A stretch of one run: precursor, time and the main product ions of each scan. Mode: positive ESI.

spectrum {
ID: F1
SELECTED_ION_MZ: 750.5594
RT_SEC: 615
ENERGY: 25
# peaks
[88.1127,100]
[184.0734,14]
[185.0773,6]
[186.0781,6]
}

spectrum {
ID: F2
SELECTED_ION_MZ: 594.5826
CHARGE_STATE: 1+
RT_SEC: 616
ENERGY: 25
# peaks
[88.0764,3]
[283.2633,33]
[338.3417,38]
[356.3521,2]
[594.5824,100]
}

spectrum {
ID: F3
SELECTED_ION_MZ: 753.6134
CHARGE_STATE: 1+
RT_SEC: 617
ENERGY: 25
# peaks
[184.0735,100]
}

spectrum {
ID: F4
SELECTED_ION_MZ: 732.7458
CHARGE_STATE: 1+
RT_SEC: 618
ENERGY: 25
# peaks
[81.0705,4]
[86.0971,4]
[95.0863,6]
[97.1017,4]
[109.1021,4]
[123.0921,4]
[168.1131,21]
[184.0736,90]
[193.1454,14]
[211.1561,7]
[522.6010,11]
[548.6118,9]
[565.6390,22]
[591.5350,49]
[714.7296,15]
[732.7458,100]
}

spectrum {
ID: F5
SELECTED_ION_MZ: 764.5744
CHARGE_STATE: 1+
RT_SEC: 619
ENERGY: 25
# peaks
[102.1283,100]
[184.0737,4]
}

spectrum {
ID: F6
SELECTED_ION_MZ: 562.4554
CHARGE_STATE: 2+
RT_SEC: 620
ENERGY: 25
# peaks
[114.0377,9]
[116.0709,5]
[160.0428,100]
[176.0701,7]
[208.1454,4]
[217.0641,24]
[220.0427,9]
[225.1707,6]
[233.1277,6]
[302.1867,5]
[335.1042,7]
[395.4047,11]
[400.2354,4]
[482.9373,33]
[483.4376,10]
[565.6378,6]
[579.3472,5]
[715.7203,9]
[789.8040,32]
[790.8072,9]
[964.8652,27]
[965.8745,13]
}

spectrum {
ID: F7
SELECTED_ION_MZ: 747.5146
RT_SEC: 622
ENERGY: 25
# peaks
[184.0735,100]
[185.0771,14]
}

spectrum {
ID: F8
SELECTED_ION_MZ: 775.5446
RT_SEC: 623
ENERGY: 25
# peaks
[86.0971,8]
[120.9664,10]
[146.9820,16]
[164.0085,16]
[184.0735,100]
[185.0770,15]
[570.5458,4]
[592.5287,9]
[634.5237,9]
[716.5207,5]
[732.5019,16]
}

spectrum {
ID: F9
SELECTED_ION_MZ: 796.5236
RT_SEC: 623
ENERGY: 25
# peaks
[86.0971,6]
[146.9819,5]
[167.9800,4]
[184.0736,100]
[796.5139,27]
}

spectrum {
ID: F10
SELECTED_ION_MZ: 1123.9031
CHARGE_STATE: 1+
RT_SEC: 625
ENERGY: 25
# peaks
[123.0921,7]
[124.8784,5]
[194.1304,5]
[207.1607,6]
[208.1451,4]
[223.1558,10]
[225.1711,23]
[314.1876,5]
[400.2364,4]
[515.2812,3]
[522.5973,4]
[548.6194,5]
[565.6387,13]
[715.7198,21]
[789.8041,13]
[815.7817,25]
[944.8395,4]
[964.8733,5]
[974.8593,4]
[1045.9244,71]
[1079.9133,37]
[1123.9031,100]
}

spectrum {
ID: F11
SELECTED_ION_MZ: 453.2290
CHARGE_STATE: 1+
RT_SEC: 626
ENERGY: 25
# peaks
[97.4825,21]
[102.1283,100]
[129.6445,4]
[306.8749,4]
}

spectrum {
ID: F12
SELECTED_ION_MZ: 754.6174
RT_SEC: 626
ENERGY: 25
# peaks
[81.0705,4]
[85.1017,4]
[86.0970,5]
[146.9819,4]
[164.0085,6]
[184.0736,100]
[185.0773,14]
[361.2739,8]
[362.2768,14]
[363.2787,8]
[393.2957,9]
[613.5449,4]
}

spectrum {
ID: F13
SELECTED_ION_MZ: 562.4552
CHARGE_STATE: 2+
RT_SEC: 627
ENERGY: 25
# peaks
[97.4813,5]
[114.0377,9]
[115.0870,6]
[123.0920,6]
[160.0429,100]
[176.0707,7]
[207.1605,6]
[217.0641,23]
[220.0437,8]
[335.1071,7]
[395.4045,8]
[423.9171,7]
[473.9300,5]
[482.9363,36]
[483.4384,11]
[562.4501,6]
[565.6331,6]
[715.7171,9]
[789.8041,32]
[790.8009,10]
[964.8673,31]
[965.8575,12]
}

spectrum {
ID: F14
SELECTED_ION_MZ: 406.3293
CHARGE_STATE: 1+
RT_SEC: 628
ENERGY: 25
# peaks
[148.0502,5]
[217.1676,5]
[267.0533,6]
[360.3240,100]
[406.3287,89]
}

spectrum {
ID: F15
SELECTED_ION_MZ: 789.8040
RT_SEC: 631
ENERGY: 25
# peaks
[86.0972,5]
[184.0736,100]
[185.0771,13]
[789.7994,11]
}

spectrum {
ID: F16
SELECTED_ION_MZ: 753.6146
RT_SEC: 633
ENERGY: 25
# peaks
[86.0973,4]
[184.0735,100]
[361.2730,4]
[362.2768,5]
}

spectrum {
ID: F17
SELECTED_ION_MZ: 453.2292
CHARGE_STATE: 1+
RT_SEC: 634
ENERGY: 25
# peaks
[102.1283,100]
[444.0883,4]
}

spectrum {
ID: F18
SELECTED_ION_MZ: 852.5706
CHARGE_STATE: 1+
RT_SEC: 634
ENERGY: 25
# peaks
[86.0972,27]
[146.9819,76]
[162.9554,5]
[184.0736,19]
[579.5361,19]
[601.5173,43]
[725.5096,52]
[784.5833,100]
}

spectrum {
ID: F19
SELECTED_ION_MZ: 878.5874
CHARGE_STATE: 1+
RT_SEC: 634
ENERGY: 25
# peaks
[86.0971,28]
[90.0668,6]
[146.9820,87]
[605.5482,19]
[627.5328,51]
[751.5255,54]
[810.5987,100]
}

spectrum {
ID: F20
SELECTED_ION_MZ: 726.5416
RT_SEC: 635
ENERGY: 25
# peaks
[77.0411,6]
[85.1018,21]
[97.1024,9]
[106.1441,5]
[120.9667,36]
[145.9986,8]
[146.9820,24]
[156.0453,6]
[164.0085,100]
[181.0677,5]
[292.0223,6]
[317.1713,7]
[373.4047,6]
[563.5413,59]
[585.5212,23]
[602.5187,6]
[683.3912,8]
[683.4986,94]
[726.5381,68]
}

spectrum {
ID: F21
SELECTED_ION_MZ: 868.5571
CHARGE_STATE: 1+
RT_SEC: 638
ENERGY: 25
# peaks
[86.0971,29]
[90.0664,6]
[146.9819,82]
[605.5541,20]
[627.5330,55]
[751.5244,50]
[810.5981,100]
}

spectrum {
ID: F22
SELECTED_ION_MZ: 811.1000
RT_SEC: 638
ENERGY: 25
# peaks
[86.0971,30]
[146.9819,100]
[184.0735,27]
[605.5504,10]
[606.5542,12]
[627.5327,24]
[628.5359,34]
[751.5251,14]
[752.5286,26]
}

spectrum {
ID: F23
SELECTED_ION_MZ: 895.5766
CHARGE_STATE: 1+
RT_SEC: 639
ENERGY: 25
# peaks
[86.0971,27]
[90.0665,7]
[146.9819,75]
[605.5522,16]
[627.4366,5]
[627.5328,50]
[654.5505,9]
[751.5254,46]
[768.4930,5]
[810.4526,4]
[810.5989,100]
[827.5778,6]
[837.6221,15]
}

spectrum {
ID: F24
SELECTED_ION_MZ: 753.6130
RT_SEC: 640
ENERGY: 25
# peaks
[184.0735,100]
}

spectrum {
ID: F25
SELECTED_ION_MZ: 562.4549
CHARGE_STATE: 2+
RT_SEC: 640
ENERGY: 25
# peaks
[85.0637,5]
[97.4797,23]
[109.7927,6]
[114.0379,9]
[138.9321,6]
[160.0429,100]
[175.7285,7]
[195.7694,5]
[217.0638,18]
[220.0419,6]
[323.2272,8]
[335.1052,10]
[395.4034,10]
[482.9360,19]
[483.4367,8]
[544.7836,5]
[648.6479,6]
[789.8043,31]
[790.8079,7]
[964.8599,20]
[965.8697,7]
[1021.7886,7]
}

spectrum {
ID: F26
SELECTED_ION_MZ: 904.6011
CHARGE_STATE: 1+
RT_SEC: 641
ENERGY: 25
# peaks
[86.0971,28]
[92.9568,6]
[146.9819,85]
[631.5646,19]
[653.5490,69]
[777.5399,45]
[836.6143,100]
}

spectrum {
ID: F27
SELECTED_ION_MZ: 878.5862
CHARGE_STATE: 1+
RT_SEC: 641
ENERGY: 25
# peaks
[86.0971,22]
[90.0667,6]
[146.9819,71]
[605.5511,20]
[627.5327,58]
[751.5247,52]
[810.5983,100]
}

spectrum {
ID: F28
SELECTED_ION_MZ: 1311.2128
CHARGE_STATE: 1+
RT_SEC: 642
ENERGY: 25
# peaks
[86.0971,5]
[146.9820,5]
[184.0735,100]
[185.0771,8]
[788.6166,7]
[789.6214,7]
}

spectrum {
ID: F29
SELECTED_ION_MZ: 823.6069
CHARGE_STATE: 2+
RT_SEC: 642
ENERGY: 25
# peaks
[86.0973,9]
[97.4816,5]
[146.9821,19]
[184.0735,100]
[185.0772,12]
[627.5311,8]
[653.5468,6]
[682.5861,11]
[751.5239,5]
[777.5340,5]
[810.6020,11]
[836.6086,8]
}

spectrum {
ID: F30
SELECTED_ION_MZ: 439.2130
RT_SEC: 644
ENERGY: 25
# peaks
[88.1128,35]
[102.1282,100]
[229.8837,16]
[355.8979,12]
}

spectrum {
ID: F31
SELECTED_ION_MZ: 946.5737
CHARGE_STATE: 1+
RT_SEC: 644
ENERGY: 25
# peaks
[86.0971,25]
[90.0662,7]
[146.9819,84]
[579.4031,5]
[605.5468,17]
[627.5336,56]
[751.5255,45]
[810.4550,5]
[810.5985,100]
}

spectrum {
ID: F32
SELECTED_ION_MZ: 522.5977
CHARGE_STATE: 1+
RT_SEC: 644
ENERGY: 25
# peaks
[522.4368,1]
[522.5978,100]
[522.7610,1]
}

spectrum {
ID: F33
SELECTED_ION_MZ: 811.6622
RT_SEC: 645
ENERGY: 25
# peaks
[86.0971,32]
[146.9819,100]
[147.9852,5]
[184.0735,53]
[606.5544,21]
[627.5329,8]
[628.5361,55]
[751.5251,4]
[752.5285,41]
}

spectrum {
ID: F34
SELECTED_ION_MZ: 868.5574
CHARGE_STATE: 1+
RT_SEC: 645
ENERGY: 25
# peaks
[86.0971,22]
[90.0666,5]
[146.9819,67]
[605.5497,18]
[627.5332,52]
[751.5253,51]
[810.5980,100]
[868.5630,4]
}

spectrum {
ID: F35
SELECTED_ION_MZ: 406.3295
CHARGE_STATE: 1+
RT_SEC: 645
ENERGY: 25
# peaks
[198.1127,8]
[272.2196,7]
[360.3242,100]
[406.3285,74]
}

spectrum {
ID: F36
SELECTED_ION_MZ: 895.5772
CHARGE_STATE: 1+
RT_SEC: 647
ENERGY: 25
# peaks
[79.9792,5]
[86.0972,35]
[128.8488,5]
[146.9820,96]
[277.0640,5]
[564.6609,7]
[605.5463,19]
[627.5319,61]
[654.5496,14]
[751.5261,56]
[778.5380,12]
[778.6637,6]
[810.5983,100]
[837.6187,29]
}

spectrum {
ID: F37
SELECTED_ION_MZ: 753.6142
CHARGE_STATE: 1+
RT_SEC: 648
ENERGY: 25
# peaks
[184.0736,100]
}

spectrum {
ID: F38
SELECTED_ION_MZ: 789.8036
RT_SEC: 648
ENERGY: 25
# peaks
[86.0971,5]
[184.0736,100]
[185.0771,13]
}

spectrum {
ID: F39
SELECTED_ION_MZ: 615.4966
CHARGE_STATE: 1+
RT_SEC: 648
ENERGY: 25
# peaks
[89.0602,4]
[464.8686,4]
[465.7636,4]
[562.6509,5]
[615.4911,100]
}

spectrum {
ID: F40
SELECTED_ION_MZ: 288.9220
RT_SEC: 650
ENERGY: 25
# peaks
[87.6208,7]
[90.9772,100]
[97.4777,11]
[97.4844,23]
[121.7678,6]
[220.9347,30]
[267.5061,6]
}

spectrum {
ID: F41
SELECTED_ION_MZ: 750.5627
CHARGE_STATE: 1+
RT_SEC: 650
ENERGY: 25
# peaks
[88.1128,100]
[164.0085,4]
[579.3517,7]
}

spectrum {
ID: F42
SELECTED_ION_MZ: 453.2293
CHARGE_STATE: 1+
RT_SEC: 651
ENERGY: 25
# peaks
[97.4828,15]
[102.1283,100]
}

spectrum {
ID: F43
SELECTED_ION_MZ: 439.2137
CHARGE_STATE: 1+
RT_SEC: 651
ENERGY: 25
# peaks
[88.1126,40]
[88.1176,9]
[102.1283,100]
[293.6927,9]
}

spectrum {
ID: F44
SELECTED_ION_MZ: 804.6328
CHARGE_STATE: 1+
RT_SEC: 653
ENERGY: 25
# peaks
[184.0739,1]
[201.1612,1]
[413.3053,1]
[605.5524,1]
[760.7198,1]
[804.6325,100]
}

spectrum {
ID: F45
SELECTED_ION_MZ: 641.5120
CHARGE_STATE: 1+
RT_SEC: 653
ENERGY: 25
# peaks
[81.0846,3]
[116.0050,3]
[158.0611,3]
[243.2157,4]
[298.0663,3]
[341.1864,3]
[352.9783,4]
[549.7249,3]
[607.0458,3]
[641.5088,100]
}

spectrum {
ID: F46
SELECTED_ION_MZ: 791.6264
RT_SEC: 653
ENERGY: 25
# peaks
[86.0972,6]
[87.9487,10]
[167.9800,21]
[184.0735,100]
[185.0771,36]
[185.9905,10]
[186.0779,25]
[187.0811,4]
[441.2383,8]
[442.2409,5]
[444.2589,4]
[506.2606,7]
[507.2660,7]
[606.5558,7]
[748.4925,6]
}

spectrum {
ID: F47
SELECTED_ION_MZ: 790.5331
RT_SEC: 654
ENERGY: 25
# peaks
[86.0970,5]
[167.9799,10]
[184.0735,100]
[185.0771,23]
[185.9904,5]
[186.0779,8]
[441.2382,8]
[506.2638,6]
[790.5308,81]
}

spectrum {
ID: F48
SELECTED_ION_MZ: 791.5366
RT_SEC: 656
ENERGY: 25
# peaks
[86.0971,2]
[87.9488,5]
[124.9377,2]
[167.9798,12]
[184.0735,35]
[185.0771,11]
[185.9906,4]
[186.0778,7]
[441.2369,4]
[442.2415,5]
[506.2612,4]
[507.2639,6]
[509.2842,1]
[606.5558,3]
[748.4957,3]
[791.5363,100]
}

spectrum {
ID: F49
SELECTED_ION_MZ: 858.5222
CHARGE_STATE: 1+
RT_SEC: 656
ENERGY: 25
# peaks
[167.9804,5]
[790.5334,100]
}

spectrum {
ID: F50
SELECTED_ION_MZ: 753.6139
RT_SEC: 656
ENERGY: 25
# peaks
[184.0735,100]
}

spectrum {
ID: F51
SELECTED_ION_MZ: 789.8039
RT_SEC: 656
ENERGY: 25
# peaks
[86.0971,4]
[184.0736,100]
[185.0771,13]
[789.7978,4]
}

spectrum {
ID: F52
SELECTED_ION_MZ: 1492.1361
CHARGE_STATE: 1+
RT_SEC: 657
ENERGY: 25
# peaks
[605.5507,100]
[1199.8152,13]
[1200.8162,76]
}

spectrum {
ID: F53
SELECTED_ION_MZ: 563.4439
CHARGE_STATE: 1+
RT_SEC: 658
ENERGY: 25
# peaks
[80.9561,5]
[195.0994,85]
[292.2997,5]
[334.2155,5]
[549.9062,5]
[563.4445,100]
}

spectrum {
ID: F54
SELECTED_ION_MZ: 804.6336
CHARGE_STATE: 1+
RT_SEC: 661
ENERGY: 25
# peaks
[133.0861,1]
[184.0736,6]
[185.0784,1]
[571.1466,1]
[804.6330,100]
}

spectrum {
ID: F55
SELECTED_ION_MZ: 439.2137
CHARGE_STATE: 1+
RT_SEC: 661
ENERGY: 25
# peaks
[79.4390,8]
[87.3850,9]
[88.1127,61]
[90.2609,8]
[97.4839,12]
[102.1283,100]
[121.4016,8]
[193.5280,8]
}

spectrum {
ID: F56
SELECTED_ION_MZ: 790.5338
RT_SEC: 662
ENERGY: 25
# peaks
[86.0970,4]
[167.9800,12]
[184.0736,100]
[185.0773,22]
[185.9902,4]
[186.0781,9]
[262.2538,10]
[264.2688,6]
[441.2383,6]
[506.2628,5]
[605.5493,5]
[790.5316,83]
}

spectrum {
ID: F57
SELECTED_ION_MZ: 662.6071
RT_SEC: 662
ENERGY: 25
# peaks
[141.1021,4]
[265.8141,3]
[356.3531,31]
[384.3827,10]
[495.2662,4]
[522.5997,7]
[551.3260,4]
[662.6028,100]
}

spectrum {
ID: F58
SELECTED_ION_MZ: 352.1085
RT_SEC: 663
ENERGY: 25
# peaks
[84.9903,7]
[102.1283,100]
[104.9581,7]
[231.8162,7]
}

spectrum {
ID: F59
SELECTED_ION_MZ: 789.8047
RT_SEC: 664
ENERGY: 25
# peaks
[86.0972,5]
[184.0736,100]
[185.0771,13]
[789.7983,11]
}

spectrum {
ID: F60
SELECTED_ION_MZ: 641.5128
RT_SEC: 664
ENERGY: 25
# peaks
[82.9966,8]
[116.8595,8]
[121.1348,9]
[121.9184,8]
[189.0362,10]
[311.2945,18]
[312.3001,17]
[356.3516,19]
[357.3542,15]
[569.3028,8]
[619.2845,8]
[641.5104,100]
}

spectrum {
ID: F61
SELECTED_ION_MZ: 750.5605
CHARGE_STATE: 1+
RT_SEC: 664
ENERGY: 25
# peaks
[88.1128,100]
}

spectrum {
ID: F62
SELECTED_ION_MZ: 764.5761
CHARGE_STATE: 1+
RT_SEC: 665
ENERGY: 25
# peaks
[102.1283,100]
[184.0734,14]
[262.2530,4]
}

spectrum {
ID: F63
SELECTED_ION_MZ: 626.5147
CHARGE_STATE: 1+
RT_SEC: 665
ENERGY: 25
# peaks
[262.2526,100]
[312.9498,52]
[466.3888,67]
[626.5167,69]
}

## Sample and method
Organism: Homo sapiens
Instrument: Thermo Q Exactive Orbitrap
This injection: a blank or control run
This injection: genotype: control shRNA (shNC); strain: RCC4; extract: methanol-chloroform lipid extraction; medium: DMEM with 10% fetal bovine serum; material: renal cancer cells; method: positive ion mode
Project: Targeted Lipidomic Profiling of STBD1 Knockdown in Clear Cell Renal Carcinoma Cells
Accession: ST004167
